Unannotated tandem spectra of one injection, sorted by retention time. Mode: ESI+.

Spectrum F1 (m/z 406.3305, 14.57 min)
small peaks [below 8%]	64.9780	80.9484	90.9771	97.0651	200.9518	210.9055	360.3502
mid-size peaks [8-33%]	361.3271
big peaks [above 33% of base peak]	360.3235	406.3289

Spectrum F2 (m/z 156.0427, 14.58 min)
small peaks [below 8%]	74.0971	110.0716	133.9747
mid-size peaks [8-33%]	72.9378	90.9482	115.9644	131.9743
big peaks [above 33% of base peak]	113.9640	156.0421

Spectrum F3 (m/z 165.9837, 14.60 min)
small peaks [below 8%]	84.9463	110.0091	120.0328	124.0871	124.9565	125.0381	125.9645	125.9724	143.9668	165.9830
mid-size peaks [8-33%]	83.0152	84.0119	101.0254	102.0223	113.9640	118.0352	123.0406	128.0195	141.0510	141.9588
big peaks [above 33% of base peak]	82.0144	100.0248	142.9670

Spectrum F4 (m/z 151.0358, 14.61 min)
small peaks [below 8%]	69.9941	70.9424	79.0185	79.9973	83.0151	89.0025	90.0091	91.0092	100.0145	101.0255	105.0037	112.0065	130.0170	131.9742	146.0298	151.0354
mid-size peaks [8-33%]	68.9828	77.9994	78.9995	86.9932	87.0046	100.0248	111.0094	111.0205	111.9687	115.9643	129.0199	133.9747	138.9803	149.0234
big peaks [above 33% of base peak]	82.0144	88.0048	110.0090	113.9640	128.0194

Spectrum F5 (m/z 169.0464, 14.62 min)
small peaks [below 8%]	70.9585	88.9325	88.9690	99.9485	100.0248	110.0090	113.9640	114.9716	118.0350	125.9866	126.9555	127.9541	127.9679	147.9694
mid-size peaks [8-33%]	72.9377	128.0194	129.9588	146.0300	146.9614
big peaks [above 33% of base peak]	84.9603	128.9509

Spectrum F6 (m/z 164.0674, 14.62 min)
small peaks [below 8%]	72.9378	102.0222	140.9725
mid-size peaks [8-33%]	83.0152	101.0254	113.9640	118.0352	123.0406	141.0510	142.9670
big peaks [above 33% of base peak]	82.0144	100.0248

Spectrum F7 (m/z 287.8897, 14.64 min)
small peaks [below 8%]	106.0865	191.8809	219.8978	226.8785	241.9056	245.9102	265.8750
mid-size peaks [8-33%]	84.9602	90.9770	176.8942	204.8886	206.8862	207.8756	207.8862	218.8672	220.9057	224.8951	226.8934	235.8701	237.9081	240.9062	242.9030	245.8548	246.8622	248.9000	254.8883	263.8646	263.8779	265.9031	266.8728	282.8829
big peaks [above 33% of base peak]	190.8725	208.8833	222.8949	236.8780	264.8728

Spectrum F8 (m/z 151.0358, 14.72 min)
small peaks [below 8%]	70.0132	70.9425	78.9995	89.0601	105.0036	111.0093	111.0205	118.0351	123.0805	129.9789	130.0169	131.9744	146.0298	149.0962	151.0354
mid-size peaks [8-33%]	68.9828	77.9994	79.0185	82.0144	86.9932	87.0046	88.0048	88.0237	100.0248	111.9686	113.9640	121.0286	129.0199
big peaks [above 33% of base peak]	110.0090	128.0194	149.0234

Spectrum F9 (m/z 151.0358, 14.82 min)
small peaks [below 8%]	68.9828	70.9424	77.9993	79.0184	86.9932	87.0045	88.0047	88.0237	89.0602	105.0037	113.9640	123.0806	129.0198	146.0299	151.0354
mid-size peaks [8-33%]	82.0143	100.0248	110.0090	111.9686	121.0286
big peaks [above 33% of base peak]	128.0194	149.0234

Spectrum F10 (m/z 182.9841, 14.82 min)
small peaks [below 8%]	56.9429	131.9743	143.9969
mid-size peaks [8-33%]	72.9377	84.9603	97.9692	159.9691
big peaks [above 33% of base peak]	113.9639	141.9586

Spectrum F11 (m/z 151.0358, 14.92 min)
small peaks [below 8%]	68.9828	77.9993	79.0184	86.9932	105.0036	113.9640	129.0198	146.0298
mid-size peaks [8-33%]	82.0143	100.0247	110.0090	111.9686	121.0286
big peaks [above 33% of base peak]	128.0194	149.0233

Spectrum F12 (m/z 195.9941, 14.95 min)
small peaks [below 8%]	83.9303	85.9460	102.9486	107.0859	109.9589	112.9787	113.9406	119.9511	126.9722	130.9890	133.0860	135.1169	137.0598	137.0960	140.9512	149.9848	155.9742	179.1066
mid-size peaks [8-33%]	71.9525	72.9377	89.0602	125.9643	131.9510	135.0441	149.9615	154.9668	154.9902	172.9775	173.0008	194.1176
big peaks [above 33% of base peak]	113.9639	131.9743

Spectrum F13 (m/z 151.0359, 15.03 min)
small peaks [below 8%]	82.0144	86.9932	105.0037	111.9687	123.0807	129.0199	146.0299
mid-size peaks [8-33%]	100.0248	110.0090	121.0286
big peaks [above 33% of base peak]	128.0194	149.0234

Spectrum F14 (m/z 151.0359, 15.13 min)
small peaks [below 8%]	82.0144	86.9932	105.0037	111.9687	129.0198
mid-size peaks [8-33%]	100.0248	110.0090	121.0286
big peaks [above 33% of base peak]	128.0194	149.0234

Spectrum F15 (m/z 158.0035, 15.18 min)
small peaks [below 8%]	55.9351	56.9655	57.0342	88.9689	90.9483	90.9772	97.0653	97.9917	111.9686	114.0552	114.9643	114.9675	117.9598	131.0856	139.0756	146.9614	156.0421	158.0030
mid-size peaks [8-33%]	72.9377	78.9977	97.0081	113.9640	115.9645	115.9796	128.9509	131.9743	135.9454
big peaks [above 33% of base peak]	106.9923	125.0027

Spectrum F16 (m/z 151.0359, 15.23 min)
small peaks [below 8%]	82.0144	105.0037	110.0090	111.9687	123.0807	129.0199
mid-size peaks [8-33%]	100.0248	121.0287
big peaks [above 33% of base peak]	128.0195	149.0235

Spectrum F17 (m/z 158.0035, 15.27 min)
small peaks [below 8%]	56.9655	88.9689	90.9481	90.9772	97.0652	97.9916	107.9508	111.9687	114.0553	114.9644	115.9796	117.9597	141.9586	146.9615	153.9559	156.0422	158.0027
mid-size peaks [8-33%]	55.9351	57.0342	72.9378	78.9977	97.0080	113.9640	115.9645	128.9509	131.9743	135.9454
big peaks [above 33% of base peak]	106.9923	125.0027

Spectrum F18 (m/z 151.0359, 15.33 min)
small peaks [below 8%]	105.0037	110.0091	129.0199
mid-size peaks [8-33%]	100.0248	121.0287	128.0195
big peaks [above 33% of base peak]	149.0234

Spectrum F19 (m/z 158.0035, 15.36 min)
small peaks [below 8%]	56.9655	88.9690	90.9483	90.9771	97.0652	97.9692	97.9917	107.9509	111.9687	114.9636	115.9797	117.9598	139.0753	141.9586	146.9614	153.9560	156.0420	158.0029
mid-size peaks [8-33%]	55.9351	57.0342	72.9378	78.9977	97.0081	115.9644	128.9510	131.9744	135.9454
big peaks [above 33% of base peak]	106.9923	113.9640	125.0027

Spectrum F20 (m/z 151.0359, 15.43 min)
small peaks [below 8%]	105.0037	110.0091
mid-size peaks [8-33%]	100.0248	121.0287	128.0195
big peaks [above 33% of base peak]	149.0234

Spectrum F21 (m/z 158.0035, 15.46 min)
small peaks [below 8%]	56.9655	69.0706	88.9689	90.9483	90.9771	97.0653	97.9693	107.9509	111.9686	114.0550	115.9796	117.9596	139.0755	141.9587	146.9615	153.9558	156.0422	158.0030
mid-size peaks [8-33%]	55.9351	57.0342	72.9377	78.9976	97.0081	113.9640	115.9644	128.9509	131.9743	135.9455
big peaks [above 33% of base peak]	106.9923	125.0027

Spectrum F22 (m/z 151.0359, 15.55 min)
small peaks [below 8%]	100.0248	105.0037	110.0090
mid-size peaks [8-33%]	121.0286	128.0194
big peaks [above 33% of base peak]	149.0234

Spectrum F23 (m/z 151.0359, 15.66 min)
small peaks [below 8%]	100.0248	110.0090
mid-size peaks [8-33%]	121.0287	128.0194
big peaks [above 33% of base peak]	149.0234

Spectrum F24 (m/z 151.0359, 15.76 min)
small peaks [below 8%]	100.0248	110.0090
mid-size peaks [8-33%]	121.0287	128.0195
big peaks [above 33% of base peak]	149.0234

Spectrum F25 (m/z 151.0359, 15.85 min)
small peaks [below 8%]	100.0248	110.0090
mid-size peaks [8-33%]	121.0287	128.0195
big peaks [above 33% of base peak]	149.0235

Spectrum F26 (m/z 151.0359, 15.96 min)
small peaks [below 8%]	100.0248	110.0090
mid-size peaks [8-33%]	121.0287	128.0195
big peaks [above 33% of base peak]	149.0235

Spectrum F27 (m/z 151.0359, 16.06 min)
small peaks [below 8%]	100.0248	110.0090
mid-size peaks [8-33%]	121.0287	128.0195
big peaks [above 33% of base peak]	149.0234

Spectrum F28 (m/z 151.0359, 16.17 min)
small peaks [below 8%]	100.0248	110.0090
mid-size peaks [8-33%]	121.0286	128.0194
big peaks [above 33% of base peak]	149.0234

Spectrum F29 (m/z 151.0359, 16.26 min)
small peaks [below 8%]	100.0248	110.0090
mid-size peaks [8-33%]	121.0287	128.0194
big peaks [above 33% of base peak]	149.0234

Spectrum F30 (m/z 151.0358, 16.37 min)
small peaks [below 8%]	100.0248	110.0090
mid-size peaks [8-33%]	121.0286	128.0194
big peaks [above 33% of base peak]	149.0234

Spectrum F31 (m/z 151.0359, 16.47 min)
small peaks [below 8%]	100.0248	110.0091
mid-size peaks [8-33%]	121.0287	128.0195
big peaks [above 33% of base peak]	149.0234

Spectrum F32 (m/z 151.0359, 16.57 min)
small peaks [below 8%]	100.0248	110.0090
mid-size peaks [8-33%]	121.0286	128.0194
big peaks [above 33% of base peak]	149.0234

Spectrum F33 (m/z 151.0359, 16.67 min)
small peaks [below 8%]	100.0248	110.0091
mid-size peaks [8-33%]	121.0287	128.0195
big peaks [above 33% of base peak]	149.0234

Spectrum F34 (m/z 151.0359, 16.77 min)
small peaks [below 8%]	100.0248	110.0091
mid-size peaks [8-33%]	121.0287	128.0195
big peaks [above 33% of base peak]	149.0234

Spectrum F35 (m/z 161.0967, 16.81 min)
small peaks [below 8%]	57.0342	97.9692	102.9707	133.0649	138.0342	139.9822	159.0653
mid-size peaks [8-33%]	72.9378	84.9603	90.9482	131.9744	141.9587	161.0961
big peaks [above 33% of base peak]	113.9640

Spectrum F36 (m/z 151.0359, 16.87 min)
small peaks [below 8%]	100.0248	110.0090
mid-size peaks [8-33%]	121.0286	128.0194
big peaks [above 33% of base peak]	149.0234

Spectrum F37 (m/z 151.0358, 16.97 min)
small peaks [below 8%]	100.0248	110.0090
mid-size peaks [8-33%]	121.0286	128.0194
big peaks [above 33% of base peak]	149.0234

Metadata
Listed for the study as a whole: Synechococcus, environmental samples
Acquired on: Q Exactive HF-X
Preparation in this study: Solid-phase extracted (PPL) marine DOM samples; LC-MS/MS on Q Exactive HF-X, positive ionisation, MS2 acquisition.
Method: positive mode, MS2, Q Exactive HF-X
Title: DOM Interlab-LCMS 2021 - lab 18
